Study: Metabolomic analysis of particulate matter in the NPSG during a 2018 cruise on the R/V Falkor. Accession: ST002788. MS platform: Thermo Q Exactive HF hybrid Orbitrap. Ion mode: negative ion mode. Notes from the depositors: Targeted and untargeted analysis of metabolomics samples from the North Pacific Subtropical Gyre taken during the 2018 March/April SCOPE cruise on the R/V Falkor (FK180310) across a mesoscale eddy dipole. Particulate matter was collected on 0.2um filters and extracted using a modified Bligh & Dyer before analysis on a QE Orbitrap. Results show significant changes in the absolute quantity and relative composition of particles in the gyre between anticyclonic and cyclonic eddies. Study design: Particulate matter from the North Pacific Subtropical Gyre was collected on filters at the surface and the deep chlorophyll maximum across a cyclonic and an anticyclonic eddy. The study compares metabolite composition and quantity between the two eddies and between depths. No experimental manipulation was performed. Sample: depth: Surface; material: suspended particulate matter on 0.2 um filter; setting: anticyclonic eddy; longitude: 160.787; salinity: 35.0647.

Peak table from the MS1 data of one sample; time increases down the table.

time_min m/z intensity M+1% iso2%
3.98 149.994 2.6e5 - -
3.98 189.077 1.9e5 - -
3.98 146.071 1.6e5 - -
3.98 93.008 1.3e5 - -
3.98 117.091 1.2e5 - -
3.99 123.901 1.7e5 - -
3.99 93.000 1.7e5 - -
3.99 83.049 1.2e5 - -
4.01 61.009 1.5e5 - -
4.01 206.949 1.3e5 - -
4.01 260.122 1.1e5 - -
4.01 352.895 1.1e5 - -
4.01 277.166 9.9e4 - -
4.02 60.957 3.1e5 - -
4.02 418.866 1.5e5 - -
4.02 305.124 1.4e5 - -
4.02 199.097 1.4e5 - -
4.02 111.044 1.2e5 - -
4.02 124.998 1.2e5 - -
4.02 215.074 8.4e4 - -
4.02 210.059 7.8e4 - -
4.04 61.004 1.6e5 - -
4.04 125.060 8.5e4 - -
4.05 329.161 1.2e5 - -
4.05 169.086 1.2e5 - -
4.05 124.001 1.2e5 - -
4.07 217.072 1.6e5 - -
4.08 245.139 1.4e5 - -
4.08 311.169 1.2e5 - -
4.08 227.201 9.6e4 - -
4.10 129.018 3.0e5 - -
4.10 153.091 1.1e5 - -
4.10 100.039 8.8e4 - -
4.11 180.093 2.1e5 - -
4.11 303.903 1.4e5 - -
4.13 122.035 1.5e5 - -
4.13 249.098 1.3e5 - -
4.13 127.075 9.7e4 - -
4.13 137.060 9.2e4 - -
4.14 186.078 1.5e5 - -
4.14 156.942 1.3e5 - -
4.14 178.080 1.1e5 - -
4.14 154.947 1.1e5 - -
4.14 165.019 9.7e4 - -
4.16 301.129 1.4e5 - -
4.16 299.150 1.1e5 - -
4.16 102.055 8.2e4 - -
4.17 61.009 2.0e5 - -
4.17 301.166 1.4e5 - -
4.17 206.950 1.3e5 - -
4.17 119.034 1.2e5 - -
4.17 122.060 1.0e5 - -
4.19 257.140 1.5e5 - -
4.19 141.965 1.4e5 - -
4.19 227.092 1.2e5 - -
4.19 278.133 1.1e5 - -
4.19 162.066 8.5e4 - -
4.21 243.087 1.5e5 - -
4.21 80.916 1.2e5 - -
4.21 199.134 1.1e5 - -
4.22 61.003 2.1e5 - -
4.22 215.165 1.3e5 - -
4.22 389.871 1.3e5 - -
4.22 336.889 1.2e5 - -
4.22 95.024 1.1e5 - -
4.24 65.997 2.8e5 - -
4.24 111.055 2.0e5 - -
4.24 75.008 1.6e5 - -
4.24 110.035 1.6e5 - -
4.24 84.008 1.5e5 - -
4.24 275.150 1.4e5 - -
4.24 124.001 1.3e5 - -
4.25 121.028 1.5e5 - -
4.25 117.055 1.5e5 - -
4.27 229.108 2.0e5 - -
4.27 393.213 9.0e4 - -
4.27 114.019 8.8e4 - -
4.28 418.866 1.3e5 - -
4.30 61.036 1.7e5 - -
4.31 120.056 4.0e5 - -
4.31 283.119 1.2e5 - -
4.33 60.980 1.8e5 - -
4.33 164.071 1.7e5 - -
4.34 61.027 2.8e5 - -
4.34 277.166 1.6e5 - -
4.34 83.049 1.3e5 - -
4.36 560.876 2.0e5 - -
4.36 125.060 1.2e5 - -
4.36 331.140 1.2e5 - -
4.37 132.056 7.0e5 - -
4.37 60.870 5.2e5 - -
4.37 92.024 4.0e5 - -
4.37 65.997 3.6e5 - -
4.37 138.066 1.3e5 - -
4.37 96.056 1.1e5 - -
4.39 139.075 1.1e5 - -
4.40 60.974 1.9e5 - -
4.42 99.019 7.9e4 - -
4.43 61.998 2.0e5 - -
4.43 217.071 1.3e5 - -
4.43 189.113 1.0e5 - -
4.43 418.867 9.9e4 - -
4.45 91.039 1.4e5 - -
4.45 356.886 1.4e5 - -
4.45 263.114 1.3e5 - -
4.45 363.167 1.2e5 - -
4.45 299.114 1.2e5 - -
4.45 194.905 8.9e4 - -
4.46 287.114 1.4e5 - -
4.46 111.044 1.0e5 - -
4.46 329.161 8.7e4 - -
4.46 205.159 7.8e4 - -
4.48 82.029 3.5e5 - -
4.48 111.055 2.8e5 - -
4.48 111.019 1.7e5 - -
4.48 119.034 1.4e5 - -
4.48 303.903 1.2e5 - -
4.48 95.024 1.1e5 - -
4.48 389.871 1.0e5 - -
4.48 215.165 8.5e4 - -
4.50 80.964 3.3e5 - -
4.50 116.933 3.3e5 - -
4.50 172.007 1.5e5 - -
4.50 200.173 1.3e5 - -
4.50 373.187 1.2e5 - -
4.51 61.036 2.9e5 - -
4.51 169.086 1.2e5 - -
4.51 80.916 1.2e5 - -
4.51 199.134 1.1e5 - -
4.51 206.937 1.0e5 - -
4.54 186.078 1.4e5 - -
4.56 61.002 6.2e5 - -
4.56 227.366 2.1e5 - -
4.56 131.035 2.0e5 - -
4.56 352.895 1.3e5 - -
4.57 303.145 1.3e5 - -
4.57 191.092 1.2e5 - -
4.57 137.035 1.2e5 - -
4.59 60.974 1.7e5 - -
4.59 268.925 1.1e5 - -
4.59 287.114 9.8e4 - -
4.61 162.066 1.3e5 - -
4.62 65.997 2.0e5 - -
4.62 124.998 1.2e5 - -
4.64 60.980 1.6e5 - -
4.65 63.991 1.5e5 - -
4.65 125.035 8.8e4 - -
4.67 60.870 5.6e5 - -
4.67 199.097 1.5e5 - -
4.67 60.016 1.3e5 - -
4.67 61.008 1.2e5 - -
4.67 562.874 9.2e4 - -
4.68 60.957 3.0e5 - -
4.68 285.135 1.1e5 - -
4.68 132.983 9.8e4 - -
4.70 245.140 1.2e5 - -
4.71 227.368 2.1e5 - -
4.71 103.039 1.4e5 - -
4.73 440.861 5.6e5 - -
4.73 144.975 3.8e5 - -
4.73 204.913 1.9e5 - -
4.73 96.987 1.8e5 - -
4.73 352.895 1.5e5 - -
4.73 182.955 1.3e5 - -
4.73 137.940 1.2e5 - -
4.73 250.921 1.2e5 - -
4.76 60.967 5.0e5 - -
4.76 206.937 8.9e4 - -
4.78 60.974 1.6e5 - -
4.79 227.201 1.2e5 - -
4.79 147.066 9.4e4 - -
4.81 132.056 6.6e5 - -
4.81 293.176 1.5e5 - -
4.81 329.161 1.2e5 - -
4.81 169.086 9.1e4 - -
4.82 75.008 1.0e5 - -
4.84 188.905 1.6e5 - -
4.84 83.049 1.3e5 - -
4.85 418.867 1.6e5 - -
4.87 61.027 2.6e5 - -
4.87 113.060 2.0e5 - -
4.88 131.035 2.6e5 - -
4.88 215.837 1.3e5 - -
4.88 123.044 1.1e5 - -
4.90 268.925 1.1e5 - -
4.92 157.086 1.5e5 - -
4.92 214.153 1.0e5 - -
4.93 219.124 1.5e5 - -
4.93 206.937 9.9e4 - -
4.95 65.013 1.9e5 - -
4.96 60.870 6.8e5 - -
4.96 227.365 2.1e5 - -
4.96 215.165 1.4e5 - -
4.96 128.034 8.5e4 - -
4.98 239.140 8.3e4 - -
4.99 257.140 1.4e5 - -
4.99 153.091 8.8e4 - -
5.01 227.202 1.1e5 - -
5.01 137.940 1.1e5 - -
5.01 150.055 8.4e4 - -
5.02 213.073 1.1e5 - -
5.04 65.997 2.8e5 - -
5.04 111.055 2.6e5 - -
5.04 101.034 1.5e5 - -
5.04 111.044 1.3e5 - -
5.04 107.024 1.3e5 - -
5.04 345.156 9.7e4 - -
5.05 124.998 1.3e5 - -
5.05 250.921 9.6e4 - -
5.07 60.957 2.3e5 - -
5.07 60.974 1.5e5 - -
5.07 123.901 1.3e5 - -
5.07 157.086 1.1e5 - -
5.07 199.134 1.0e5 - -
5.08 287.114 1.2e5 - -
5.08 132.983 1.1e5 - -
5.11 61.002 3.9e5 - -
5.11 305.125 1.4e5 - -
5.11 363.167 1.4e5 - -
5.13 243.087 9.4e4 - -
5.13 214.080 7.9e4 - -
5.14 138.066 1.6e5 - -
5.14 261.135 9.8e4 - -
5.14 249.098 8.9e4 - -
5.16 60.869 4.6e5 - -
5.17 130.086 1.9e5 - -
5.17 173.082 1.4e5 - -
5.17 60.979 1.3e5 - -
5.17 440.861 9.4e4 - -
5.19 90.027 1.8e5 - -
5.20 114.019 1.7e5 - -
5.20 215.837 1.2e5 - -
5.20 123.044 1.0e5 - -
5.22 352.895 1.2e5 - -
5.22 299.150 9.8e4 - -
5.24 241.108 2.1e5 - -
5.24 405.213 1.2e5 - -
5.24 205.159 1.1e5 - -
5.24 153.091 1.0e5 - -
5.24 235.082 8.9e4 - -
5.25 227.367 1.7e5 - -
5.25 117.091 8.9e4 - -
5.25 378.874 8.9e4 - -
5.25 287.114 8.6e4 - -
5.27 60.870 6.2e5 - -
5.27 418.866 1.3e5 - -
5.28 60.978 1.2e5 - -
5.28 189.113 1.2e5 - -
5.30 114.935 5.8e5 - -
5.30 140.977 1.3e5 - -
5.30 213.073 1.1e5 - -
5.33 61.010 1.8e5 - -
5.33 243.087 1.4e5 - -
5.33 142.962 1.4e5 - -
5.33 182.955 9.4e4 - -
5.34 80.916 1.2e5 - -
5.36 61.027 2.7e5 - -
5.36 150.055 8.9e4 - -
5.37 301.166 1.2e5 - -
5.39 60.870 5.7e5 - -
5.39 293.176 1.5e5 - -
5.39 119.034 1.3e5 - -
5.39 200.173 1.3e5 - -
5.39 111.044 1.0e5 - -
5.39 165.019 9.8e4 - -
5.40 82.029 6.7e5 - -
5.40 86.024 3.0e5 - -
5.40 147.067 2.6e5 - -
5.40 111.055 2.6e5 - -
5.40 95.024 1.7e5 - -
5.40 111.019 1.4e5 - -
5.40 115.033 1.1e5 - -
5.40 132.983 1.1e5 - -
5.42 135.944 2.7e5 - -
5.42 373.187 1.4e5 - -
5.42 139.075 8.9e4 - -
5.43 82.040 4.9e5 - -
5.43 68.013 3.2e5 - -
5.43 81.045 3.0e5 - -
5.43 61.027 2.6e5 - -
5.43 124.051 2.6e5 - -
5.43 110.035 2.4e5 - -
5.43 157.051 2.4e5 - -
5.43 133.051 2.2e5 - -
5.43 138.066 2.1e5 - -
5.43 61.036 1.9e5 - -
5.43 125.035 1.4e5 - -
5.43 137.035 1.2e5 - -
5.43 206.937 8.5e4 - -
5.45 171.067 4.4e5 - -
5.45 92.024 4.4e5 - -
5.45 121.051 4.3e5 - -
5.45 65.013 4.0e5 - -
5.45 105.045 3.8e5 - -
5.45 65.997 3.3e5 - -
5.45 130.040 3.3e5 - -
5.45 118.040 3.3e5 - -
5.45 150.066 3.3e5 - -
5.45 134.035 3.1e5 - -
5.45 148.051 3.1e5 - -
5.45 163.062 2.8e5 - -
5.45 122.035 2.7e5 - -
5.45 247.119 2.0e5 - -
5.45 162.067 1.6e5 - -
5.45 146.071 1.6e5 - -
5.45 99.019 1.6e5 - -
5.45 199.134 1.4e5 - -
5.45 199.097 1.4e5 - -
5.46 123.055 3.6e5 - -
5.46 136.051 2.8e5 - -
5.46 186.078 2.6e5 - -
5.46 60.957 2.4e5 - -
5.46 100.039 1.5e5 - -
5.46 140.985 1.3e5 - -
5.46 117.055 1.3e5 - -
5.46 331.140 9.9e4 - -
5.48 331.177 1.6e5 - -
5.48 137.940 1.3e5 - -
5.48 141.965 1.2e5 - -
5.48 261.098 8.7e4 - -
5.49 329.161 1.2e5 - -
5.51 60.870 6.2e5 - -
5.51 229.144 1.6e5 - -
5.51 60.978 1.3e5 - -
5.51 215.165 9.0e4 - -
5.51 125.060 8.3e4 - -
5.52 78.918 1.3e5 - -
5.52 365.182 9.2e4 - -
5.54 84.008 1.6e5 - -
5.54 405.213 9.1e4 - -
5.55 333.156 3.8e5 - -
5.55 211.097 1.2e5 - -
5.55 217.072 1.0e5 - -
5.57 287.114 1.5e5 - -
5.57 134.960 1.4e5 - -
5.57 93.008 1.2e5 - -
5.57 285.135 1.1e5 - -
5.57 225.113 1.0e5 - -
5.57 260.122 9.7e4 - -
5.58 118.040 4.0e5 - -
5.58 133.051 2.9e5 - -
5.58 60.974 1.8e5 - -
5.58 146.071 1.3e5 - -
5.58 249.098 1.1e5 - -
5.58 259.083 9.8e4 - -
5.60 60.870 5.5e5 - -
5.60 131.035 5.4e5 - -
5.60 120.056 5.2e5 - -
5.60 130.040 4.5e5 - -
5.60 157.051 3.4e5 - -
5.60 198.078 2.0e5 - -
5.60 182.955 1.2e5 - -
5.60 215.074 7.9e4 - -
5.63 75.008 1.6e5 - -
5.63 227.092 1.5e5 - -
5.63 157.086 1.3e5 - -
5.63 63.999 1.0e5 - -
5.63 137.060 8.1e4 - -
5.64 349.187 1.1e5 - -
5.66 178.071 1.9e5 - -
5.66 299.150 1.2e5 - -
5.67 157.015 1.1e5 - -
5.70 61.036 2.2e5 - -
5.72 235.119 2.8e5 - -
5.72 116.071 1.7e5 - -
5.73 335.172 2.2e5 - -
5.73 136.076 2.1e5 - -
5.73 278.133 1.4e5 - -
5.73 449.240 9.7e4 - -
5.75 95.024 1.3e5 - -
5.75 319.140 1.2e5 - -
5.77 135.970 4.6e5 - -
5.77 60.870 4.0e5 - -
5.77 131.083 1.7e5 - -
5.77 315.145 1.6e5 - -
5.77 363.167 1.4e5 - -
5.77 150.016 9.4e4 - -
5.78 61.027 2.5e5 - -
5.78 301.166 1.3e5 - -
5.78 239.140 1.3e5 - -
5.78 293.161 1.0e5 - -
5.78 77.968 9.7e4 - -
5.78 166.050 8.9e4 - -
5.78 153.091 8.3e4 - -
5.78 96.984 7.9e4 - -
5.79 259.119 6.4e5 - -
5.79 122.035 1.9e5 - -
5.79 96.056 1.1e5 - -
5.79 125.060 9.0e4 - -
5.79 139.075 8.8e4 - -
5.81 289.130 5.6e5 - -
5.81 317.161 3.2e5 - -
5.81 217.072 1.5e5 - -
5.81 345.156 1.2e5 - -
5.81 127.075 9.2e4 - -
5.82 273.135 4.0e5 - -
5.82 291.145 3.3e5 - -
5.82 257.140 1.6e5 - -
5.82 61.009 1.6e5 - -
5.82 336.328 1.3e5 - -
